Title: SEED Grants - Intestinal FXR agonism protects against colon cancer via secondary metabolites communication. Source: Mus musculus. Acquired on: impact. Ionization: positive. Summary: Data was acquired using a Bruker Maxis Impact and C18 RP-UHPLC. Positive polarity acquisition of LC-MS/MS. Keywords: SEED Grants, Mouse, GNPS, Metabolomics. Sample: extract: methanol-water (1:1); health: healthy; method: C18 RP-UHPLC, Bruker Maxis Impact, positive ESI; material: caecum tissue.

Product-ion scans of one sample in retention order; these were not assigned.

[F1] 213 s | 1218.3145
strong (>30%): 552.0972 714.1459 715.1541 876.2015 877.1997 1218.3137
medium (5-30%): 390.0414 553.0992 1038.2609 1039.2606

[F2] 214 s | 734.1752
strong (>30%): 390.0431 391.0476
medium (5-30%): 348.0810 408.0509 534.0908 535.0795 552.0984 622.0320 732.1616 734.1738

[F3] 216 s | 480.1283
strong (>30%): 480.1295
medium (5-30%): 348.0886 349.0875 390.0976 391.1011
weak (<5%): 184.0815 271.1026 358.1505 390.0417 420.1108

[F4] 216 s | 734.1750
strong (>30%): 390.0430 734.1738
medium (5-30%): 348.0869 374.0666 391.0460 408.0531 409.0565 534.0843 535.0886 552.0961

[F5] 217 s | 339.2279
strong (>30%): 303.2068 321.2155 339.2296
medium (5-30%): 136.0766 164.0699 177.1376 275.2095 293.2206 304.2089 322.2165

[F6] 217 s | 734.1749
strong (>30%): 390.0430 734.1733
medium (5-30%): 348.0868 374.0659 391.0462 392.0432 408.0539 409.0565 534.0848 552.0953

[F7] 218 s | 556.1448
strong (>30%): 348.0875 374.0658 392.0767 556.1436
medium (5-30%): 349.0894 375.0698 393.0789
weak (<5%): 350.0998 390.0404 554.1335

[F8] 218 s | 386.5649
strong (>30%): 124.9898 149.0147 183.0920 184.0942 202.1032 221.0300 239.0440 241.1428
medium (5-30%): 197.0372 263.0766

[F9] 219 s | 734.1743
strong (>30%): 390.0425 408.0522 734.1726
medium (5-30%): 348.0874 374.0654 391.0466 392.0466 409.0602 534.0854 552.1014

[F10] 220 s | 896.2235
strong (>30%): 390.0436 552.0966 553.0994 714.1525 715.1468 896.2280
medium (5-30%): 391.0441 408.0639 534.0811 894.2081

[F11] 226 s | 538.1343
strong (>30%): 348.0860 374.0656 392.0757 538.1335
medium (5-30%): 349.0880 375.0703 393.0804
weak (<5%): 376.0751 477.1033

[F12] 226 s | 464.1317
strong (>30%): 464.1337
medium (5-30%): 348.0853 390.0971 407.2430 420.1072 446.1277
weak (<5%): 347.0800 391.1013 408.2510 447.1492
